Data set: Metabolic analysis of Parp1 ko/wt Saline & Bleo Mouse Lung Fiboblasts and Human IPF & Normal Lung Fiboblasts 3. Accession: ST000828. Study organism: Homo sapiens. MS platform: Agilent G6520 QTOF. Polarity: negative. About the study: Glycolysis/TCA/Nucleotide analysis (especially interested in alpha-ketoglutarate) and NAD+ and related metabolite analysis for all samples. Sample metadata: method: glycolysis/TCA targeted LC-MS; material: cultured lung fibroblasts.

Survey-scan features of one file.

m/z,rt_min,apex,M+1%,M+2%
785.977,18.01,8.3e2,-,-
305.019,18.01,7.1e2,-,-
253.216,18.01,5.9e2,-,-
162.838,18.01,4.7e2,-,-
223.020,18.03,5.4e2,-,-
270.936,18.03,5.0e2,-,-
314.901,18.05,7.2e2,-,-
581.963,18.05,7.2e2,-,-
152.934,18.05,5.2e2,-,-
433.294,18.05,5.1e2,-,-
338.894,18.05,4.9e2,-,-
364.888,18.08,8.2e2,-,-
272.880,18.08,7.0e2,-,-
1034.983,18.08,4.6e2,-,-
235.180,18.10,7.1e2,-,-
335.898,18.10,4.6e2,-,-
227.199,18.11,7.1e2,-,-
155.000,18.13,5.9e2,-,-
130.087,18.13,5.3e2,-,-
366.882,18.15,6.0e2,-,-
299.005,18.16,7.9e2,-,-
176.987,18.18,5.4e2,-,-
197.806,18.20,5.9e2,-,-
313.909,18.20,5.7e2,-,-
259.922,18.20,5.3e2,-,-
503.271,18.20,5.0e2,-,-
157.125,18.21,1.1e3,-,-
856.979,18.21,7.6e2,-,-
396.866,18.21,7.0e2,-,-
1080.008,18.21,6.8e2,-,-
335.902,18.21,6.2e2,-,-
1007.986,18.21,5.7e2,-,-
489.284,18.21,5.3e2,-,-
177.039,18.21,5.3e2,-,-
235.182,18.21,5.1e2,-,-
757.980,18.21,4.6e2,-,-
337.897,18.25,8.6e2,-,-
259.023,18.25,6.9e2,-,-
433.296,18.25,5.3e2,-,-
142.018,18.26,5.9e2,-,-
187.096,18.26,5.0e2,-,-
227.203,18.28,4.8e2,-,-
211.931,18.28,4.7e2,-,-
366.885,18.29,6.4e2,-,-
259.017,18.29,5.4e2,-,-
311.911,18.29,5.3e2,-,-
305.028,18.29,5.3e2,-,-
259.919,18.29,5.3e2,-,-
337.901,18.31,5.2e2,-,-
192.956,18.31,4.7e2,-,-
209.065,18.33,5.7e2,-,-
257.924,18.36,8.1e2,-,-
171.135,18.36,7.1e2,-,-
255.821,18.36,5.0e2,-,-
195.030,18.38,6.2e2,-,-
198.952,18.38,5.2e2,-,-
132.902,18.38,4.7e2,-,-
285.100,18.39,9.8e2,-,-
581.956,18.39,7.4e2,-,-
728.994,18.39,5.6e2,-,-
428.834,18.41,6.2e2,-,-
940.001,18.41,5.8e2,-,-
177.898,18.43,5.8e2,-,-
470.255,18.43,5.7e2,-,-
116.966,18.44,1.1e3,-,-
132.898,18.44,7.0e2,-,-
137.890,18.46,8.2e2,-,-
351.857,18.46,6.3e2,-,-
503.271,18.46,5.3e2,-,-
117.929,18.46,5.2e2,-,-
159.891,18.46,5.0e2,-,-
270.888,18.49,7.3e2,-,-
176.983,18.49,6.4e2,-,-
709.941,18.49,6.1e2,-,-
1034.990,18.49,4.8e2,-,-
153.867,18.49,4.7e2,-,-
314.908,18.53,7.1e2,-,-
310.985,18.53,6.4e2,-,-
192.950,18.53,5.8e2,-,-
259.024,18.53,5.2e2,-,-
487.285,18.54,1.1e3,-,-
305.023,18.54,5.1e2,-,-
235.177,18.56,6.9e2,-,-
279.230,18.56,4.7e2,-,-
171.136,18.58,9.5e2,-,-
227.202,18.58,6.6e2,-,-
332.914,18.58,6.6e2,-,-
265.039,18.58,4.9e2,-,-
284.266,18.59,1.0e3,-,-
253.217,18.59,4.9e2,-,-
208.069,18.61,6.3e2,-,-
130.087,18.61,5.8e2,-,-
335.901,18.61,5.4e2,-,-
384.032,18.63,7.5e2,-,-
420.007,18.64,7.8e2,-,-
982.398,18.64,6.8e2,-,-
1007.990,18.64,6.6e2,-,-
270.892,18.64,5.6e2,-,-
969.001,18.64,5.0e2,-,-
249.033,18.66,1.1e3,-,-
959.974,18.66,1.1e3,-,-
174.990,18.66,7.1e2,-,-
285.099,18.68,8.1e2,-,-
440.029,18.68,7.6e2,-,-
211.929,18.68,4.7e2,-,-
173.957,18.69,1.1e3,-,-
335.904,18.69,4.7e2,-,-
755.983,18.71,9.1e2,-,-
305.027,18.71,6.0e2,-,-
310.899,18.71,5.6e2,-,-
433.293,18.74,5.6e2,-,-
235.180,18.74,5.4e2,-,-
192.953,18.74,4.8e2,-,-
259.921,18.76,5.1e2,-,-
257.820,18.76,5.1e2,-,-
287.913,18.78,7.6e2,-,-
257.922,18.78,7.4e2,-,-
989.018,18.78,5.4e2,-,-
208.073,18.79,5.6e2,-,-
982.406,18.83,5.1e2,-,-
116.970,18.84,8.1e2,-,-
143.107,18.84,7.9e2,-,-
255.819,18.86,5.1e2,-,-
366.884,18.86,5.0e2,-,-
253.218,18.86,4.7e2,-,-
287.909,18.87,9.3e2,-,-
978.980,18.89,8.0e2,-,-
996.287,18.89,7.3e2,-,-
176.985,18.91,5.1e2,-,-
219.842,18.91,4.8e2,-,-
129.091,18.91,4.6e2,-,-
314.906,18.92,8.1e2,-,-
155.946,18.92,6.8e2,-,-
257.925,18.92,6.7e2,-,-
489.278,18.92,6.5e2,-,-
223.019,18.92,6.0e2,-,-
503.276,18.92,5.8e2,-,-
193.056,18.92,5.2e2,-,-
198.954,18.92,5.0e2,-,-
255.823,18.92,4.7e2,-,-
325.016,18.94,6.2e2,-,-
195.029,18.94,4.9e2,-,-
116.966,18.96,8.0e2,-,-
214.914,18.96,7.0e2,-,-
292.892,18.97,8.3e2,-,-
241.220,18.97,6.7e2,-,-
292.889,18.99,9.5e2,-,-
257.818,18.99,5.4e2,-,-
192.954,18.99,5.2e2,-,-
310.902,19.01,6.9e2,-,-
352.858,19.01,4.9e2,-,-
299.082,19.04,7.2e2,-,-
335.899,19.04,6.5e2,-,-
489.276,19.04,6.1e2,-,-
259.920,19.04,5.9e2,-,-
693.972,19.04,5.8e2,-,-
285.097,19.06,1.0e3,-,-
255.093,19.06,6.3e2,-,-
276.930,19.06,5.9e2,-,-
755.977,19.07,7.3e2,-,-
311.909,19.07,6.2e2,-,-
313.907,19.07,5.6e2,-,-
474.846,19.07,5.5e2,-,-
332.913,19.09,6.0e2,-,-
116.925,19.09,5.7e2,-,-
150.935,19.09,4.8e2,-,-
284.266,19.11,8.9e2,-,-
1007.992,19.11,5.1e2,-,-
214.915,19.11,4.8e2,-,-
133.009,19.11,4.8e2,-,-
281.247,19.12,8.6e2,-,-
396.864,19.12,7.7e2,-,-
595.011,19.12,7.2e2,-,-
350.855,19.12,7.1e2,-,-
253.215,19.12,5.9e2,-,-
310.902,19.12,5.4e2,-,-
440.868,19.12,4.8e2,-,-
199.169,19.12,4.6e2,-,-
249.032,19.14,1.0e3,-,-
784.143,19.14,4.9e2,-,-
259.916,19.16,9.2e2,-,-
299.006,19.16,7.2e2,-,-
1080.017,19.19,5.2e2,-,-
176.981,19.21,6.7e2,-,-
198.955,19.21,5.6e2,-,-
209.068,19.21,4.9e2,-,-
208.070,19.22,6.6e2,-,-
156.943,19.22,5.0e2,-,-
968.997,19.22,4.9e2,-,-
487.282,19.24,1.1e3,52,-
433.291,19.24,6.2e2,-,-
303.011,19.29,1.1e3,-,-
296.998,19.29,9.8e2,-,-
90.018,19.29,7.2e2,-,-
418.095,19.29,6.6e2,-,-
161.017,19.29,5.4e2,-,-
430.115,19.32,7.0e2,-,-
757.974,19.32,4.7e2,-,-
425.083,19.32,4.7e2,-,-
152.936,19.34,7.4e2,-,-
121.032,19.34,5.9e2,-,-
173.957,19.36,1.1e3,-,-
299.003,19.36,7.8e2,-,-
241.216,19.36,7.7e2,-,-
784.147,19.36,6.5e2,-,-
85.029,19.36,6.5e2,-,-
223.020,19.36,5.3e2,-,-
176.986,19.36,4.9e2,-,-
416.099,19.37,1.0e3,-,-
371.969,19.37,8.2e2,-,-
89.043,19.37,7.1e2,-,-
982.401,19.37,6.5e2,-,-
227.202,19.37,5.7e2,-,-
909.056,19.37,5.7e2,-,-
978.967,19.37,4.8e2,-,-
450.948,19.39,5.2e2,-,-
115.027,19.39,4.7e2,-,-
152.044,19.41,1.0e3,-,-
176.043,19.41,8.8e2,-,-
174.009,19.41,7.8e2,-,-
489.282,19.41,6.5e2,-,-
391.025,19.44,7.7e2,-,-
391.032,19.46,7.4e2,-,-
397.052,19.46,5.2e2,-,-
85.029,19.47,6.1e2,-,-
116.969,19.49,8.0e2,-,-
928.057,19.49,6.6e2,-,-
433.293,19.49,6.2e2,-,-
371.973,19.50,1.1e3,-,-
223.020,19.52,4.6e2,-,-
185.108,19.55,5.4e2,-,-
287.958,19.55,5.0e2,-,-
444.912,19.59,8.9e2,-,-
304.918,19.59,7.7e2,-,-
343.072,19.59,5.0e2,-,-
241.213,19.60,7.7e2,-,-
305.017,19.60,5.3e2,-,-
257.817,19.60,4.7e2,-,-
96.968,19.62,7.7e2,-,-
235.179,19.62,6.5e2,-,-
111.010,19.64,5.7e2,-,-
314.907,19.64,5.6e2,-,-
418.917,19.65,8.9e2,-,-
121.029,19.67,7.9e2,-,-
287.908,19.67,5.2e2,-,-
433.295,19.69,5.9e2,-,-
496.891,19.69,5.0e2,-,-
332.914,19.70,7.7e2,-,-
129.023,19.70,6.8e2,-,-
130.088,19.70,6.1e2,-,-
198.956,19.70,4.8e2,-,-
285.100,19.72,8.2e2,-,-
470.252,19.72,5.6e2,-,-
281.247,19.74,8.3e2,-,-
257.926,19.74,7.0e2,-,-
156.945,19.74,5.3e2,-,-
335.904,19.74,4.6e2,-,-
755.988,19.75,7.6e2,-,-
255.821,19.75,5.5e2,-,-
171.102,19.75,5.2e2,-,-
882.019,19.75,5.2e2,-,-
129.019,19.77,9.5e2,-,-
364.886,19.77,5.8e2,-,-
196.037,19.77,5.2e2,-,-
313.910,19.77,4.9e2,-,-
299.002,19.77,4.8e2,-,-
214.913,19.79,6.3e2,-,-
116.069,19.79,5.5e2,-,-
176.045,19.80,7.7e2,-,-
171.138,19.80,6.5e2,-,-
299.006,19.80,6.2e2,-,-
292.890,19.80,6.1e2,-,-
275.014,19.80,5.9e2,-,-
195.906,19.80,5.4e2,-,-
1034.989,19.80,4.8e2,-,-
311.910,19.80,4.7e2,-,-
272.883,19.82,1.1e3,-,-
292.893,19.82,6.9e2,-,-
176.985,19.82,5.7e2,-,-
909.055,19.82,5.7e2,-,-
257.923,19.84,9.6e2,-,-
440.873,19.84,6.8e2,-,-
129.090,19.84,5.0e2,-,-
233.923,19.85,1.0e3,-,-
417.089,19.85,7.0e2,-,-
130.086,19.85,6.3e2,-,-
152.938,19.85,5.5e2,-,-
257.819,19.85,5.3e2,-,-
219.846,19.85,4.8e2,-,-
193.053,19.87,9.0e2,-,-
192.026,19.87,6.3e2,-,-
196.902,19.89,5.5e2,-,-
635.354,19.89,5.5e2,-,-
260.915,19.89,5.3e2,-,-
1177.237,19.89,4.6e2,-,-
503.273,19.90,7.4e2,-,-
1080.007,19.92,7.4e2,-,-
396.862,19.92,7.2e2,-,-
1063.012,19.92,6.4e2,-,-
227.198,19.92,5.1e2,-,-
989.025,19.92,4.9e2,-,-
856.985,19.94,8.1e2,-,-
299.001,19.94,6.5e2,-,-
305.021,19.94,6.5e2,-,-
255.818,19.94,5.6e2,-,-
313.903,19.94,5.3e2,-,-
331.916,19.94,4.8e2,-,-
143.106,19.97,7.5e2,-,-
129.091,19.97,5.2e2,-,-
377.990,19.99,7.0e2,-,-
285.099,20.00,8.8e2,-,-
260.919,20.00,5.8e2,-,-
489.275,20.02,6.3e2,-,-
334.957,20.04,5.5e2,-,-
728.997,20.04,4.9e2,-,-
755.981,20.05,1.1e3,-,-
211.932,20.05,5.7e2,-,-
176.981,20.07,5.3e2,-,-
241.219,20.08,6.2e2,-,-
276.932,20.10,7.3e2,-,-
478.884,20.12,6.0e2,-,-
433.297,20.12,5.3e2,-,-
253.216,20.13,5.3e2,-,-
868.002,20.15,4.8e2,-,-
982.391,20.17,6.8e2,-,-
227.202,20.17,5.8e2,-,-
396.865,20.18,9.9e2,-,-
503.996,20.18,8.1e2,-,-
581.959,20.18,7.1e2,-,-
171.134,20.18,6.1e2,-,-
121.032,20.18,5.6e2,-,-
728.989,20.18,4.8e2,-,-
372.972,20.20,1.1e3,-,-
223.017,20.20,5.2e2,-,-
156.944,20.22,6.7e2,-,-
474.838,20.22,6.5e2,-,-
856.976,20.22,6.1e2,-,-
260.917,20.22,5.9e2,-,-
184.985,20.23,1.1e3,-,-
257.926,20.23,9.5e2,-,-
489.282,20.23,6.1e2,-,-
195.906,20.23,5.7e2,-,-
1007.999,20.23,4.7e2,-,-
272.886,20.25,1.1e3,-,-
444.238,20.25,5.8e2,-,-
433.297,20.25,5.2e2,-,-
150.934,20.25,4.7e2,-,-
350.863,20.27,4.6e2,-,-
276.933,20.30,5.5e2,-,-
440.872,20.30,5.5e2,-,-
503.270,20.30,5.4e2,-,-
305.020,20.30,5.1e2,-,-
287.909,20.33,7.6e2,-,-
284.265,20.33,7.0e2,-,-
173.078,20.33,5.0e2,-,-
176.044,20.35,8.4e2,-,-
313.906,20.37,5.9e2,-,-
241.217,20.37,5.5e2,-,-
313.911,20.38,6.2e2,-,-
372.967,20.38,6.1e2,-,-
171.138,20.38,5.9e2,-,-
343.071,20.38,5.7e2,-,-
212.927,20.40,5.8e2,-,-
193.051,20.42,9.9e2,-,-
121.031,20.42,8.5e2,-,-
709.941,20.42,5.3e2,-,-
152.933,20.42,5.0e2,-,-
372.971,20.45,7.8e2,-,-
335.902,20.45,7.1e2,-,-
331.919,20.45,6.0e2,-,-
255.823,20.45,5.5e2,-,-
289.907,20.45,5.4e2,-,-
364.887,20.47,1.0e3,-,-
337.898,20.47,6.6e2,-,-
276.932,20.47,6.5e2,-,-
338.891,20.47,5.2e2,-,-
186.973,20.47,5.0e2,-,-
155.946,20.48,9.0e2,-,-
311.911,20.48,8.0e2,-,-
310.899,20.48,7.7e2,-,-
259.918,20.48,6.9e2,-,-
299.006,20.48,6.6e2,-,-
171.102,20.48,5.4e2,-,-
994.023,20.48,4.8e2,-,-
1063.022,20.50,6.4e2,-,-
882.026,20.50,6.2e2,-,-
1007.989,20.50,5.7e2,-,-
440.867,20.50,5.2e2,-,-
223.019,20.50,4.7e2,-,-
635.357,20.52,4.8e2,-,-
335.899,20.53,9.2e2,-,-
257.816,20.53,6.0e2,-,-
989.011,20.53,5.1e2,-,-
174.986,20.55,7.0e2,-,-
260.920,20.55,6.5e2,-,-
311.907,20.57,8.7e2,-,-
581.955,20.57,6.5e2,-,-
192.954,20.57,5.1e2,-,-
176.981,20.57,4.7e2,-,-
314.903,20.58,1.0e3,-,-
